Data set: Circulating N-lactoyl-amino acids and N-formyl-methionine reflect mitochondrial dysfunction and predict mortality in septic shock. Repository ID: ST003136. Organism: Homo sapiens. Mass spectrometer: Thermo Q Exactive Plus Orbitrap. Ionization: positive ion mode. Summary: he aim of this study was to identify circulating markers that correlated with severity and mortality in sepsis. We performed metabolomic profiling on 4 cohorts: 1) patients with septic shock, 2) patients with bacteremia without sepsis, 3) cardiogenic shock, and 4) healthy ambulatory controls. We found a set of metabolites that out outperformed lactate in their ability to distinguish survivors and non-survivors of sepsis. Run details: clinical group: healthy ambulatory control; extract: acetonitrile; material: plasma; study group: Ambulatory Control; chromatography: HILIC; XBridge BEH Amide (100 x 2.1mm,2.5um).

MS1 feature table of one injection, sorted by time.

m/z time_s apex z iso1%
915.810 113 5.8e4 - -
898.783 113 5.4e4 - -
118.068 113 5.1e4 - -
392.278 113 5.0e4 - -
540.365 113 4.9e4 - -
847.756 113 4.5e4 - -
833.650 113 3.8e4 - -
74.096 114 5.3e5 - -
272.164 114 4.1e5 1 18
242.154 114 2.7e5 1 18
872.769 114 1.5e5 1 60
200.997 114 1.2e5 - -
100.065 114 7.0e4 - -
129.139 114 7.0e4 - -
592.469 114 6.3e4 - -
115.050 114 5.7e4 - -
494.361 114 5.3e4 - -
850.782 114 4.8e4 - -
585.261 114 4.7e4 - -
313.162 114 4.6e4 - -
276.144 114 4.5e4 - -
552.402 114 4.4e4 - -
343.295 114 4.3e4 - -
182.081 114 4.1e4 - -
110.060 114 3.9e4 - -
87.055 114 3.9e4 - -
173.071 115 2.0e5 - -
572.371 115 1.6e5 1 42
562.327 115 1.4e5 - -
567.324 115 1.2e5 - -
178.090 115 1.1e5 - -
199.180 115 7.1e4 - -
170.071 115 7.1e4 - -
279.159 115 6.7e4 - -
849.773 115 4.6e4 - -
86.096 116 2.1e5 - -
125.071 116 1.3e5 - -
162.058 116 6.4e4 - -
846.753 116 6.2e4 - -
98.071 116 5.7e4 - -
820.737 116 4.7e4 - -
317.056 116 4.5e4 - -
359.298 116 4.0e4 - -
80.049 117 6.0e5 - -
239.149 117 3.2e5 - -
83.060 117 1.9e5 - -
560.312 117 1.4e5 - -
158.060 117 1.4e5 - -
256.175 117 1.3e5 - -
133.101 117 6.3e4 - -
124.052 117 5.9e4 - -
313.154 117 3.6e4 - -
118.086 119 8.9e5 - -
195.123 119 3.9e5 - -
558.295 119 3.5e5 - -
566.321 119 3.4e5 - -
104.107 119 2.6e5 - -
582.423 119 1.7e5 1 31
344.228 119 1.1e5 - -
590.322 119 1.1e5 1 32
227.175 119 7.6e4 - -
582.295 119 7.3e4 - -
172.097 119 5.9e4 - -
563.330 119 5.4e4 - -
96.044 119 5.2e4 - -
536.296 119 5.2e4 - -
495.972 119 4.5e4 - -
188.128 119 3.5e4 - -
212.149 119 3.1e4 - -
151.096 120 2.1e5 - -
161.018 120 7.1e4 - -
283.175 121 4.1e4 - -
142.086 122 1.7e5 - -
165.066 122 1.1e5 - -
147.055 122 8.8e4 - -
78.173 122 8.0e4 - -
432.281 122 7.4e4 - -
168.123 122 7.2e4 - -
173.078 122 6.0e4 - -
416.316 122 5.6e4 - -
82.053 122 5.5e4 - -
117.102 122 5.1e4 - -
240.152 122 5.1e4 - -
136.062 122 4.2e4 - -
522.291 122 3.2e4 - -
316.241 123 5.6e5 - -
151.096 123 3.1e5 - -
244.191 123 1.9e5 - -
118.123 123 1.9e5 - -
414.336 123 1.4e5 - -
300.201 123 1.2e5 - -
582.245 123 9.0e4 - -
848.768 123 8.4e4 - -
243.182 123 7.9e4 - -
206.139 123 6.1e4 - -
476.306 123 5.6e4 - -
784.638 123 3.8e4 - -
502.327 125 1.2e5 - -
212.118 125 7.6e4 - -
905.593 125 7.6e4 - -
388.254 125 7.3e4 - -
119.090 125 6.5e4 - -
296.135 125 6.0e4 - -
464.313 125 4.7e4 - -
148.039 125 4.4e4 - -
208.133 125 4.4e4 - -
125.107 125 4.3e4 - -
353.169 125 4.2e4 - -
519.942 125 4.0e4 - -
89.060 125 3.8e4 - -
74.096 126 4.4e5 - -
116.070 126 3.2e5 - -
226.180 126 1.7e5 - -
99.055 126 1.2e5 - -
126.091 126 1.2e5 - -
627.534 126 1.0e5 - -
314.147 126 7.2e4 - -
598.316 126 7.0e4 - -
213.159 126 5.0e4 - -
308.892 126 4.7e4 - -
124.897 126 4.0e4 - -
130.586 126 3.6e4 - -
86.096 127 2.9e5 - -
575.321 127 5.4e4 - -
167.107 127 3.8e4 - -
124.039 127 3.2e4 - -
410.326 128 2.1e5 1 31
130.159 128 1.7e5 - -
316.273 128 1.3e5 - -
508.791 128 9.6e4 - -
140.082 128 6.9e4 - -
506.793 128 6.8e4 - -
504.796 128 6.1e4 - -
126.895 128 3.8e4 - -
481.348 129 2.1e5 - -
352.165 129 1.7e5 - -
357.279 129 1.5e5 1 28
297.140 129 1.2e5 - -
880.589 129 8.0e4 - -
243.134 129 6.6e4 - -
316.060 129 5.8e4 - -
780.456 129 5.6e4 - -
202.144 129 4.8e4 - -
123.047 129 4.6e4 - -
209.117 129 3.3e4 - -
100.076 131 5.7e5 - -
154.069 131 1.8e5 - -
574.317 131 1.6e5 - -
104.071 131 1.6e5 - -
312.888 131 1.2e5 - -
114.986 131 1.0e5 - -
310.890 131 9.0e4 - -
603.534 131 8.6e4 - -
116.984 131 7.9e4 - -
316.278 131 7.7e4 - -
117.074 131 7.5e4 - -
316.435 131 6.1e4 - -
228.232 131 5.5e4 - -
490.366 131 3.9e4 - -
99.044 132 6.3e4 - -
507.364 132 3.8e4 - -
72.081 133 2.4e5 - -
205.086 133 7.3e4 - -
658.286 133 6.6e4 - -
194.103 133 3.8e4 - -
116.071 134 9.7e5 - -
526.377 134 9.2e5 1 15
496.370 134 3.8e5 1 33
130.159 134 2.9e5 - -
548.370 134 2.8e5 1 39
316.264 134 2.3e5 - -
86.096 134 2.3e5 - -
520.392 134 1.5e5 - -
495.963 134 1.1e5 - -
496.216 134 8.9e4 - -
316.057 134 7.1e4 - -
852.558 134 6.7e4 - -
316.186 134 6.4e4 - -
538.386 134 5.4e4 - -
166.063 134 4.3e4 - -
520.372 135 2.2e5 - -
478.330 135 1.9e5 - -
496.707 135 9.7e4 - -
104.104 135 9.2e4 - -
127.086 135 7.8e4 - -
506.325 135 4.5e4 - -
97.799 135 4.5e4 - -
169.097 136 8.8e5 1 11
331.267 136 2.2e5 - -
438.297 136 1.1e5 - -
522.396 136 1.0e5 - -
79.060 136 1.0e5 - -
521.383 136 9.3e4 - -
529.312 136 6.9e4 - -
327.008 136 6.7e4 - -
316.311 136 5.1e4 - -
71.072 136 4.7e4 - -
251.128 136 4.5e4 - -
130.333 136 3.4e4 - -
95.085 136 3.2e4 - -
496.310 138 7.6e5 - -
340.248 138 3.8e5 1 23
520.299 138 3.2e5 1 29
580.409 138 1.8e5 1 53
510.392 138 1.7e5 1 26
479.332 138 1.3e5 - -
128.070 138 6.3e4 - -
583.427 138 5.6e4 - -
230.175 138 5.0e4 - -
71.073 138 4.5e4 - -
511.359 139 5.3e5 - -
508.340 139 4.3e5 1 34
496.291 139 3.2e5 - -
520.308 139 2.5e5 - -
319.257 139 1.6e5 - -
520.287 139 1.3e5 - -
496.399 139 1.2e5 - -
495.973 139 8.6e4 - -
206.067 139 6.1e4 - -
416.316 139 5.8e4 - -
155.070 139 5.7e4 - -
532.338 139 5.7e4 - -
124.334 139 5.4e4 - -
122.096 139 4.7e4 - -
988.644 139 4.7e4 - -
71.085 139 4.6e4 - -
280.263 139 4.0e4 - -
508.376 140 3.7e5 - -
316.268 140 3.6e5 - -
528.310 140 2.0e5 - -
964.643 140 9.1e4 - -
503.329 140 7.0e4 - -
530.322 140 7.0e4 - -
502.426 140 6.7e4 - -
177.066 140 6.3e4 - -
490.370 140 5.9e4 - -
241.093 140 5.3e4 - -
110.184 140 4.5e4 - -
162.055 140 4.0e4 - -
127.030 140 3.6e4 - -
276.199 140 3.3e4 - -
578.392 141 7.0e5 1 29
496.280 141 1.5e5 - -
559.299 141 1.2e5 - -
811.578 141 8.8e4 - -
183.113 141 6.2e4 - -
85.040 141 4.5e4 - -
496.302 142 7.9e5 - -
104.107 142 4.2e5 - -
989.655 142 1.2e5 1 61
337.143 142 1.0e5 - -
136.039 142 9.9e4 - -
257.174 142 9.3e4 - -
329.005 142 5.9e4 - -
975.641 142 5.8e4 - -
790.623 142 4.9e4 - -
175.048 142 4.7e4 - -
788.670 142 4.5e4 - -
157.975 142 4.0e4 - -
482.360 144 8.7e5 1 29
479.296 144 7.1e5 - -
100.076 144 2.4e5 - -
963.640 144 1.9e5 - -
72.081 144 1.7e5 - -
466.292 144 1.7e5 - -
386.290 144 1.5e5 - -
552.378 144 9.9e4 - -
977.655 144 8.8e4 - -
384.274 144 8.8e4 - -
778.489 144 8.5e4 - -
354.204 144 7.4e4 - -
448.306 144 7.3e4 - -
987.639 144 7.3e4 - -
997.623 144 7.1e4 - -
504.343 144 6.4e4 - -
235.173 144 6.1e4 - -
631.489 144 5.6e4 - -
388.306 144 5.0e4 - -
183.101 144 4.4e4 - -
211.133 144 3.5e4 - -
117.102 144 3.1e4 - -
279.122 144 3.1e4 - -
118.086 145 5.7e5 - -
338.230 145 5.2e5 1 19
160.097 145 5.1e5 1 8
114.091 145 4.8e5 - -
303.236 145 4.1e5 1 13
81.045 145 1.3e5 - -
151.061 145 1.1e5 - -
540.305 145 9.2e4 - -
973.625 145 8.3e4 1 62
197.001 145 8.0e4 - -
765.987 145 7.2e4 - -
548.275 145 7.0e4 - -
218.150 145 5.6e4 - -
89.034 145 4.6e4 - -
217.107 145 4.1e4 - -
575.321 145 3.9e4 - -
109.101 145 3.5e4 - -
462.260 145 2.9e4 - -
85.028 146 3.6e5 - -
516.306 146 2.8e5 1 27
104.992 146 1.6e5 - -
129.066 146 1.4e5 - -
440.277 146 1.2e5 - -
279.170 146 1.2e5 - -
134.081 146 1.2e5 - -
491.293 146 1.1e5 - -
524.275 146 9.0e4 - -
142.086 146 7.1e4 - -
148.097 146 6.5e4 - -
540.365 146 6.5e4 - -
106.086 146 6.1e4 - -
538.350 146 4.7e4 - -
81.053 146 3.4e4 - -
504.308 147 3.1e5 1 34
274.183 147 7.9e4 - -
532.280 147 6.9e4 - -
109.032 147 5.9e4 - -
95.024 147 4.2e4 - -
71.085 147 3.8e4 - -
476.276 149 2.3e5 1 28
75.055 149 1.3e5 - -
336.215 149 9.8e4 1 26
316.279 149 5.4e4 - -
490.290 150 4.7e5 - -
500.275 150 2.8e5 1 25
88.076 150 2.8e5 - -
124.087 150 2.2e5 - -
506.264 150 1.7e5 1 27
452.277 150 1.2e5 - -
129.102 150 1.1e5 - -
318.181 150 3.3e4 - -
101.107 150 3.2e4 - -
516.249 151 5.8e4 - -
522.257 152 4.8e4 - -
96.044 152 3.6e4 - -
498.257 154 4.2e4 - -
124.897 154 3.3e4 - -
895.714 154 2.9e4 - -
879.740 155 3.3e4 - -
231.084 155 3.2e4 - -
283.140 155 2.9e4 - -
312.217 156 9.0e5 1 19
102.066 156 3.3e5 - -
326.196 156 1.2e5 - -
140.068 156 5.4e4 - -
111.020 156 4.6e4 - -
234.043 156 3.5e4 - -
172.040 157 4.3e5 1 5
86.060 159 2.0e5 - -
188.014 159 3.5e4 - -
426.261 159 3.0e4 - -
150.058 160 1.6e5 1 8
533.325 160 8.5e4 - -
488.277 160 8.2e4 1 34
113.071 160 5.6e4 - -
78.956 160 3.2e4 - -
128.953 161 2.7e5 - -
211.119 161 3.7e4 - -
116.071 162 9.6e5 1 6
88.076 162 3.0e5 - -
267.077 162 4.4e4 - -
124.087 164 2.2e5 - -
237.072 164 4.5e4 - -
128.953 165 2.9e5 - -
167.093 165 1.3e5 - -
326.172 165 8.0e4 1 20
158.081 165 5.1e4 - -
245.095 165 4.1e4 - -
199.108 165 3.6e4 - -
184.037 165 3.3e4 - -
114.091 166 4.1e5 - -
288.204 166 3.1e5 - -
144.927 166 1.3e5 - -
291.222 166 8.1e4 - -
289.203 166 4.4e4 - -
358.259 169 1.6e5 1 20
168.063 169 1.3e5 - -
128.082 169 1.1e5 - -
356.243 169 5.7e4 - -
123.941 169 5.4e4 - -
154.097 169 4.0e4 - -
512.335 170 5.2e5 1 31
204.134 170 4.4e5 1 8
288.230 170 4.1e5 1 12
300.217 170 3.5e5 1 20
288.239 170 1.5e5 - -
291.249 170 9.6e4 - -
167.074 170 7.5e4 - -
235.119 170 6.9e4 - -
84.081 170 5.7e4 - -
248.168 170 5.5e4 - -
495.288 170 5.4e4 - -
510.259 170 4.6e4 - -
155.070 170 4.2e4 - -
140.143 170 3.8e4 - -
139.988 170 3.7e4 - -
468.351 170 3.3e4 - -
234.085 170 3.3e4 - -
